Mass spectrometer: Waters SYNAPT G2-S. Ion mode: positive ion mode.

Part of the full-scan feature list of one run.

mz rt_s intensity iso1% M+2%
239.088 697 4.8e2 - -
355.065 697 4.5e2 - -
266.138 697 4.1e2 - -
326.100 698 6.0e2 - -
391.147 698 5.4e2 - -
317.041 698 5.3e2 - -
299.107 698 5.2e2 - -
217.101 698 5.0e2 - -
674.312 698 4.8e2 - -
570.447 698 4.3e2 - -
400.170 698 4.1e2 - -
264.081 698 4.0e2 - -
429.311 698 4.0e2 - -
400.135 699 1.0e3 - -
615.199 699 7.3e2 - -
507.272 699 5.4e2 - -
329.041 699 4.6e2 - -
670.819 699 4.0e2 - -
379.144 699 4.0e2 - -
612.173 700 1.0e3 - -
536.156 700 7.3e2 - -
311.167 700 6.2e2 - -
215.070 700 4.7e2 - -
183.082 700 4.7e2 - -
214.086 700 4.4e2 - -
335.336 700 4.2e2 - -
328.153 700 4.0e2 - -
387.082 701 4.9e2 - -
180.061 702 6.8e2 - -
372.104 702 6.4e2 - -
306.303 702 6.1e2 - -
361.114 702 5.4e2 - -
262.075 702 4.6e2 - -
471.170 702 4.5e2 - -
348.065 702 4.0e2 - -
432.103 704 6.5e2 - -
772.342 704 5.6e2 - -
404.148 704 4.1e2 - -
333.050 705 6.9e2 - -
644.484 705 5.3e2 - -
